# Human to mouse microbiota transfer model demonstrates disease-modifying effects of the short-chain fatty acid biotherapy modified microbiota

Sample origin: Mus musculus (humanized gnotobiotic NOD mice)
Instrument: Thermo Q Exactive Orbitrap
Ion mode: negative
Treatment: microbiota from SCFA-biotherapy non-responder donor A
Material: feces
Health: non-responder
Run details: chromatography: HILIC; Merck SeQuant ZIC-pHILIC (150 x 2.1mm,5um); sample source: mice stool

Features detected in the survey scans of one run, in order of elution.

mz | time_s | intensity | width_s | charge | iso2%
358.162 | 880 | 2.4e5 | 16 | - | -
223.109 | 881 | 7.9e5 | 13 | 1 | -
200.056 | 882 | 2.0e6 | 42 | 1 | -
299.041 | 882 | 8.3e5 | 21 | - | -
276.072 | 882 | 5.3e5 | 36 | - | -
249.097 | 882 | 5.0e5 | 39 | - | -
446.178 | 882 | 3.9e5 | 23 | - | -
277.056 | 882 | 3.5e5 | 25 | - | -
202.083 | 883 | 1.7e6 | 17 | 1 | -
211.082 | 883 | 4.5e5 | 21 | - | -
349.161 | 883 | 3.2e5 | 33 | - | -
173.057 | 884 | 9.3e5 | 18 | - | -
227.104 | 884 | 8.4e5 | 88 | - | -
187.109 | 884 | 8.2e5 | 15 | - | -
222.992 | 884 | 8.1e5 | 18 | - | -
244.045 | 884 | 3.8e5 | 29 | - | -
279.018 | 884 | 3.6e5 | 22 | - | -
326.086 | 884 | 3.0e5 | 20 | - | -
352.070 | 884 | 2.4e5 | 34 | - | -
264.109 | 885 | 1.0e6 | 15 | - | -
329.086 | 885 | 5.0e5 | 25 | - | -
408.151 | 885 | 4.9e5 | 34 | - | -
325.035 | 885 | 2.9e5 | 21 | - | -
315.131 | 886 | 4.3e5 | 21 | - | -
132.066 | 886 | 3.6e5 | 15 | - | -
259.082 | 887 | 5.6e5 | 23 | - | -
88.040 | 889 | 1.2e6 | 17 | - | -
181.014 | 889 | 7.4e5 | 22 | - | -
312.120 | 889 | 3.8e5 | 18 | - | -
92.047 | 889 | 3.6e5 | 15 | - | -
161.056 | 889 | 2.9e5 | 19 | - | -
137.024 | 889 | 2.6e5 | 23 | - | -
356.098 | 889 | 2.3e5 | 39 | - | -
222.044 | 889 | 1.1e6 | 39 | - | -
199.061 | 889 | 1.0e6 | 35 | 1 | -
290.070 | 889 | 9.2e5 | 22 | - | -
321.071 | 889 | 6.8e5 | 16 | 1 | -
153.055 | 889 | 3.9e5 | 25 | - | -
300.048 | 889 | 3.0e5 | 20 | - | -
146.030 | 889 | 2.7e5 | 17 | - | -
335.146 | 890 | 1.6e6 | 19 | - | -
273.061 | 890 | 1.4e6 | 76 | - | -
232.046 | 890 | 8.1e5 | 17 | - | -
257.125 | 890 | 6.4e5 | 16 | - | -
326.109 | 890 | 6.2e5 | 31 | - | -
146.034 | 890 | 5.3e5 | 11 | - | -
272.125 | 890 | 3.6e5 | 20 | - | -
291.071 | 890 | 3.5e5 | 75 | - | -
280.049 | 890 | 3.1e5 | 24 | - | -
169.031 | 890 | 2.7e5 | 16 | - | -
202.003 | 891 | 4.9e5 | 18 | - | -
368.119 | 891 | 3.1e5 | 27 | - | -
147.043 | 891 | 2.9e5 | 23 | - | -
219.062 | 891 | 2.5e5 | 20 | - | -
415.183 | 892 | 1.2e6 | 37 | - | -
305.107 | 892 | 8.2e5 | 22 | - | -
204.088 | 892 | 3.3e5 | 17 | - | -
384.115 | 892 | 2.4e5 | 23 | - | -
317.087 | 892 | 2.4e5 | 51 | - | -
152.060 | 893 | 2.3e6 | 15 | - | -
234.062 | 893 | 9.4e5 | 26 | - | -
297.145 | 893 | 7.5e5 | 12 | - | -
241.002 | 893 | 6.3e5 | 16 | - | -
246.061 | 893 | 5.9e5 | 80 | - | -
280.093 | 893 | 5.6e5 | 23 | - | -
346.112 | 893 | 4.7e5 | 19 | - | -
186.026 | 893 | 4.3e5 | 16 | - | -
270.109 | 893 | 3.5e5 | 20 | - | -
297.082 | 893 | 3.3e5 | 15 | - | -
417.188 | 893 | 2.4e5 | 37 | - | -
102.056 | 894 | 9.9e5 | 20 | - | -
224.067 | 894 | 5.8e5 | 20 | - | -
389.168 | 894 | 4.3e5 | 32 | - | -
184.002 | 895 | 5.8e5 | 15 | - | -
300.085 | 895 | 4.4e5 | 30 | - | -
315.082 | 895 | 3.8e5 | 10 | - | -
384.095 | 895 | 3.4e5 | 15 | - | -
348.091 | 895 | 3.3e5 | 30 | - | -
416.185 | 895 | 3.0e5 | 7 | - | -
287.125 | 895 | 2.5e5 | 45 | - | -
208.021 | 895 | 2.4e5 | 24 | - | -
301.054 | 896 | 1.0e6 | 21 | - | -
129.039 | 896 | 2.5e5 | 16 | - | -
150.023 | 897 | 1.3e6 | 22 | 2 | -
329.135 | 897 | 2.6e5 | 20 | - | -
300.156 | 897 | 2.6e5 | 13 | - | -
306.049 | 898 | 2.5e6 | 14 | 1 | -
131.035 | 898 | 1.9e6 | 42 | 1 | -
280.105 | 898 | 8.0e5 | 17 | - | -
290.088 | 898 | 7.5e5 | 26 | - | -
213.040 | 898 | 6.6e5 | 49 | - | -
240.077 | 898 | 3.9e5 | 23 | - | -
90.971 | 899 | 1.2e6 | 100 | - | -
303.072 | 899 | 1.1e6 | 30 | - | -
219.051 | 899 | 7.9e5 | 27 | - | -
391.172 | 899 | 7.7e5 | 18 | - | -
219.175 | 899 | 3.0e5 | 217 | - | -
328.098 | 899 | 2.6e5 | 9 | - | -
196.061 | 899 | 7.9e5 | 24 | - | -
355.150 | 899 | 5.9e5 | 16 | 1 | -
173.093 | 899 | 4.4e5 | 16 | - | -
430.229 | 899 | 3.5e5 | 24 | - | -
313.114 | 900 | 5.7e5 | 16 | - | -
87.009 | 900 | 3.2e5 | 77 | - | -
127.051 | 900 | 3.0e5 | 16 | - | -
124.040 | 901 | 2.4e6 | 23 | - | -
327.093 | 901 | 1.7e6 | 18 | - | -
359.062 | 901 | 9.9e5 | 21 | - | -
152.072 | 901 | 9.7e5 | 14 | - | -
296.161 | 901 | 2.5e5 | 21 | - | -
294.083 | 902 | 2.5e6 | 22 | 1 | -
266.088 | 902 | 1.5e6 | 15 | - | -
143.035 | 902 | 1.1e6 | 54 | - | -
187.061 | 902 | 5.5e5 | 17 | - | -
118.051 | 902 | 4.7e5 | 20 | - | -
207.051 | 902 | 4.7e5 | 34 | - | -
94.030 | 902 | 3.2e5 | 25 | - | -
199.025 | 903 | 1.5e6 | 26 | - | -
271.141 | 903 | 1.3e6 | 30 | 1 | -
141.017 | 903 | 6.3e5 | 50 | - | -
144.078 | 903 | 6.0e5 | 15 | - | -
153.017 | 903 | 3.8e5 | 30 | - | -
371.157 | 903 | 2.9e5 | 18 | - | -
168.052 | 903 | 2.6e5 | 17 | - | -
149.045 | 904 | 6.7e5 | 53 | - | -
167.044 | 904 | 4.7e5 | 14 | - | -
269.088 | 904 | 4.0e5 | 35 | - | -
126.056 | 904 | 3.9e5 | 26 | - | -
464.214 | 904 | 3.9e5 | 16 | - | -
141.004 | 904 | 2.4e5 | 16 | - | -
119.035 | 905 | 1.4e6 | 49 | - | -
160.061 | 905 | 8.9e5 | 39 | - | -
306.120 | 905 | 8.4e5 | 25 | - | -
451.193 | 905 | 6.7e5 | 65 | 1 | -
290.046 | 905 | 3.5e5 | 26 | - | -
325.126 | 905 | 3.2e5 | 6 | - | -
430.193 | 905 | 2.8e5 | 24 | - | -
142.051 | 906 | 1.1e6 | 37 | - | -
359.120 | 906 | 6.3e5 | 16 | - | -
286.106 | 906 | 4.9e5 | 23 | - | -
291.119 | 906 | 4.5e5 | 17 | - | -
486.183 | 906 | 2.5e5 | 36 | - | -
367.105 | 906 | 2.4e5 | 13 | - | -
89.024 | 907 | 2.1e6 | 50 | - | -
229.035 | 907 | 1.1e6 | 28 | - | -
277.105 | 907 | 4.0e5 | 21 | - | -
162.041 | 907 | 3.9e5 | 16 | - | -
101.024 | 908 | 1.7e6 | 67 | - | -
269.066 | 908 | 1.1e6 | 29 | 1 | -
295.067 | 908 | 2.8e5 | 33 | - | -
313.152 | 908 | 2.7e5 | 23 | - | -
113.024 | 909 | 2.1e6 | 54 | - | -
175.025 | 909 | 1.6e6 | 19 | - | -
218.039 | 909 | 7.2e5 | 20 | - | -
247.093 | 909 | 5.7e5 | 26 | - | -
233.078 | 909 | 5.5e5 | 16 | - | -
373.160 | 909 | 5.2e5 | 15 | - | -
378.104 | 909 | 5.1e5 | 19 | 1 | -
310.068 | 909 | 4.5e5 | 17 | - | -
340.110 | 910 | 1.2e6 | 15 | - | -
236.077 | 910 | 9.5e5 | 25 | - | -
314.087 | 910 | 5.6e5 | 16 | - | -
260.125 | 910 | 3.5e5 | 16 | - | -
637.267 | 910 | 3.1e5 | 9 | - | -
239.067 | 910 | 2.7e5 | 19 | - | -
413.107 | 910 | 3.5e5 | 22 | - | -
312.094 | 910 | 2.9e5 | 16 | - | -
357.142 | 911 | 3.1e5 | 16 | - | -
423.060 | 911 | 2.6e5 | 21 | - | -
243.087 | 911 | 2.4e5 | 26 | - | -
316.115 | 912 | 1.0e6 | 64 | 1 | -
245.066 | 912 | 8.6e5 | 25 | - | -
332.146 | 912 | 5.2e5 | 28 | - | -
300.139 | 912 | 4.8e5 | 18 | - | -
318.090 | 912 | 3.0e5 | 16 | - | -
171.030 | 913 | 8.3e5 | 24 | - | -
190.072 | 913 | 7.2e5 | 17 | - | -
243.018 | 913 | 5.7e5 | 63 | - | -
451.167 | 913 | 3.6e5 | 11 | - | -
398.193 | 913 | 2.3e5 | 51 | - | -
154.012 | 914 | 1.3e6 | 16 | - | -
356.084 | 914 | 5.2e5 | 14 | - | -
211.001 | 915 | 8.9e5 | 21 | - | -
115.003 | 915 | 7.4e5 | 22 | - | -
355.125 | 915 | 6.6e5 | 16 | - | -
282.065 | 915 | 4.2e5 | 18 | - | -
551.257 | 915 | 2.4e5 | 39 | - | -
90.971 | 916 | 1.3e6 | 10 | - | -
159.030 | 916 | 1.3e6 | 28 | - | -
189.040 | 916 | 4.9e5 | 31 | - | -
115.040 | 916 | 3.9e5 | 31 | - | -
114.020 | 916 | 3.3e5 | 15 | - | -
190.051 | 916 | 3.2e5 | 24 | - | -
187.988 | 916 | 3.0e5 | 15 | - | -
275.101 | 916 | 3.0e5 | 14 | - | -
172.010 | 916 | 2.6e5 | 10 | - | -
416.185 | 916 | 2.5e5 | 26 | - | -
374.168 | 917 | 2.2e6 | 16 | 1 | -
171.006 | 917 | 8.9e5 | 15 | - | -
229.046 | 917 | 3.6e5 | 14 | - | -
